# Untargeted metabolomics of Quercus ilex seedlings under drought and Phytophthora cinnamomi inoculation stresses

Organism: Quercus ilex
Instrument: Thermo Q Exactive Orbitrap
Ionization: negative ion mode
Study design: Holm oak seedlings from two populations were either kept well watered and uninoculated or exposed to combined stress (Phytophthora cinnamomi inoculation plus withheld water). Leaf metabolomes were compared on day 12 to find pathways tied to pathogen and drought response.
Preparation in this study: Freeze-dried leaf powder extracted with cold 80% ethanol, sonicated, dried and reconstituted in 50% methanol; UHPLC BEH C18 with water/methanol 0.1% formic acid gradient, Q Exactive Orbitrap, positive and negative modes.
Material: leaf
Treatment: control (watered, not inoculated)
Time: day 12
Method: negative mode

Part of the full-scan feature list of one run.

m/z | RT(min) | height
407.063 | 0.51 | 1.9e6
191.425 | 0.51 | 1.6e6
473.151 | 0.51 | 1.3e6
431.140 | 0.51 | 1.2e6
409.115 | 0.51 | 7.2e6
110.976 | 0.51 | 4.8e6
337.077 | 0.51 | 4.8e6
174.041 | 0.51 | 4.5e6
305.068 | 0.51 | 4.2e6
339.093 | 0.51 | 3.8e6
246.007 | 0.51 | 3.8e6
295.067 | 0.51 | 3.7e6
405.084 | 0.51 | 3.6e6
189.040 | 0.51 | 2.1e6
353.073 | 0.51 | 1.9e6
347.078 | 0.51 | 1.9e6
415.109 | 0.51 | 1.8e6
263.041 | 0.51 | 1.7e6
190.036 | 0.51 | 1.6e6
366.103 | 0.51 | 1.5e6
455.123 | 0.51 | 1.5e6
166.018 | 0.51 | 1.4e6
259.057 | 0.51 | 1.4e6
177.004 | 0.51 | 1.3e6
265.056 | 0.51 | 1.3e6
109.029 | 0.51 | 1.3e6
519.193 | 0.51 | 1.1e6
303.038 | 0.51 | 1.0e6
233.030 | 0.51 | 9.4e5
504.165 | 0.51 | 9.0e5
496.142 | 0.51 | 8.0e5
341.108 | 0.52 | 7.9e6
489.182 | 0.52 | 7.5e6
783.067 | 0.52 | 4.2e6
232.046 | 0.52 | 3.9e6
75.009 | 0.52 | 3.8e6
189.004 | 0.52 | 3.8e6
348.098 | 0.52 | 3.4e6
335.115 | 0.52 | 3.4e6
193.071 | 0.52 | 3.3e6
146.046 | 0.52 | 2.6e6
134.047 | 0.52 | 2.5e6
189.810 | 0.52 | 2.2e6
311.098 | 0.52 | 2.0e6
192.311 | 0.52 | 1.8e6
331.067 | 0.52 | 1.6e6
145.014 | 0.52 | 1.2e6
546.175 | 0.52 | 1.2e6
467.119 | 0.52 | 1.0e6
479.046 | 0.52 | 8.6e5
181.072 | 0.52 | 6.3e6
355.124 | 0.52 | 5.8e6
170.993 | 0.52 | 4.0e6
211.082 | 0.52 | 4.0e6
159.030 | 0.52 | 3.8e6
127.004 | 0.52 | 3.4e6
355.031 | 0.52 | 3.3e6
290.027 | 0.52 | 3.2e6
175.025 | 0.52 | 2.9e6
117.019 | 0.52 | 2.5e6
605.194 | 0.52 | 2.4e6
363.110 | 0.52 | 2.1e6
189.814 | 0.52 | 1.8e6
150.049 | 0.52 | 1.7e6
303.012 | 0.52 | 1.5e6
523.130 | 0.52 | 1.1e6
171.030 | 0.52 | 9.2e5
127.040 | 0.52 | 8.9e5
513.145 | 0.53 | 4.1e6
579.029 | 0.53 | 2.0e6
497.130 | 0.53 | 2.0e6
686.065 | 0.53 | 1.8e6
154.999 | 0.53 | 1.4e6
645.188 | 0.53 | 1.3e6
409.065 | 0.53 | 1.2e6
449.034 | 0.53 | 1.0e6
153.019 | 0.53 | 3.6e6
647.204 | 0.53 | 3.5e6
190.690 | 0.53 | 1.7e6
112.981 | 0.53 | 1.7e6
72.993 | 0.53 | 1.6e6
188.056 | 0.53 | 1.6e6
144.923 | 0.53 | 1.5e6
390.073 | 0.54 | 5.6e6
321.063 | 0.54 | 4.2e6
134.895 | 0.54 | 4.0e6
602.062 | 0.54 | 2.4e6
403.033 | 0.54 | 2.2e6
379.068 | 0.54 | 1.7e6
136.892 | 0.54 | 1.5e6
219.015 | 0.54 | 1.4e6
228.981 | 0.54 | 1.4e6
436.030 | 0.54 | 1.2e6
881.039 | 0.54 | 1.0e6
217.016 | 0.54 | 9.8e5
745.174 | 0.54 | 9.3e5
100.934 | 0.54 | 4.0e6
216.051 | 0.54 | 2.6e6
448.031 | 0.54 | 2.3e6
395.085 | 0.54 | 1.5e6
320.067 | 0.54 | 9.8e5
593.129 | 0.54 | 8.6e5
327.035 | 0.54 | 7.9e5
78.959 | 0.55 | 5.9e6
194.937 | 0.55 | 3.6e6
405.101 | 0.55 | 3.4e6
349.044 | 0.55 | 3.1e6
277.054 | 0.55 | 2.6e6
303.002 | 0.55 | 2.1e6
224.926 | 0.55 | 2.0e6
103.004 | 0.55 | 1.8e6
123.009 | 0.55 | 1.6e6
238.993 | 0.55 | 1.6e6
141.019 | 0.55 | 1.6e6
139.004 | 0.55 | 1.5e6
222.978 | 0.55 | 1.1e6
311.005 | 0.55 | 2.8e6
419.048 | 0.55 | 2.3e6
194.927 | 0.55 | 2.0e6
435.994 | 0.55 | 1.5e6
126.004 | 0.55 | 1.0e6
196.895 | 0.56 | 3.8e6
347.059 | 0.56 | 3.6e6
216.909 | 0.56 | 1.3e6
405.064 | 0.56 | 9.7e5
447.995 | 0.56 | 7.9e5
277.032 | 0.56 | 3.1e6
389.989 | 0.56 | 2.6e6
116.007 | 0.56 | 2.1e6
310.969 | 0.56 | 2.0e6
259.043 | 0.56 | 1.8e6
377.989 | 0.56 | 1.5e6
351.074 | 0.56 | 1.2e6
216.919 | 0.56 | 8.6e5
113.024 | 0.57 | 8.0e6
230.991 | 0.57 | 5.9e6
230.982 | 0.57 | 1.4e6
311.015 | 0.57 | 1.3e6
133.023 | 0.57 | 8.2e5
252.963 | 0.57 | 2.7e6
291.053 | 0.58 | 4.6e6
274.025 | 0.58 | 4.4e6
133.009 | 0.58 | 4.1e6
232.939 | 0.58 | 4.1e6
112.981 | 0.58 | 3.1e6
173.045 | 0.58 | 2.8e6
419.061 | 0.58 | 1.3e6
377.952 | 0.58 | 8.8e5
321.082 | 0.58 | 5.7e6
289.017 | 0.58 | 3.8e6
175.061 | 0.58 | 2.6e6
112.989 | 0.58 | 2.2e6
347.023 | 0.58 | 2.0e6
333.027 | 0.58 | 1.7e6
290.056 | 0.58 | 1.3e6
319.947 | 0.58 | 1.0e6
231.931 | 0.58 | 8.0e5
331.947 | 0.59 | 4.6e6
281.088 | 0.59 | 3.9e6
252.973 | 0.59 | 2.4e6
605.193 | 0.59 | 1.9e6
201.001 | 0.59 | 1.1e6
389.953 | 0.59 | 1.1e6
643.172 | 0.59 | 9.6e5
128.035 | 0.59 | 3.0e6
631.057 | 0.59 | 8.0e5
113.024 | 0.61 | 4.3e6
482.066 | 0.61 | 6.8e6
297.119 | 0.61 | 5.3e6
395.096 | 0.62 | 3.0e6
210.962 | 0.62 | 4.1e6
128.035 | 0.62 | 4.1e6
114.990 | 0.62 | 2.8e6
304.079 | 0.62 | 2.5e6
331.067 | 0.62 | 1.9e6
261.038 | 0.62 | 1.1e6
164.065 | 0.63 | 8.1e5
91.004 | 0.64 | 6.9e6
313.114 | 0.64 | 4.0e6
181.018 | 0.64 | 9.8e5
602.564 | 0.65 | 1.2e6
239.059 | 0.66 | 8.8e5
325.114 | 0.66 | 1.2e6
172.061 | 0.68 | 3.3e6
191.011 | 0.69 | 2.3e6
78.959 | 0.70 | 5.1e6
168.067 | 0.70 | 2.3e6
290.945 | 0.70 | 1.4e6
673.089 | 0.70 | 1.0e6
289.937 | 0.71 | 4.5e6
310.978 | 0.71 | 2.3e6
191.027 | 0.71 | 1.8e6
405.028 | 0.71 | 1.6e6
341.908 | 0.71 | 1.6e6
130.051 | 0.71 | 1.2e6
259.007 | 0.71 | 1.1e6
113.024 | 0.71 | 2.3e6
184.955 | 0.71 | 1.3e6
361.058 | 0.71 | 1.1e6
435.958 | 0.71 | 8.3e5
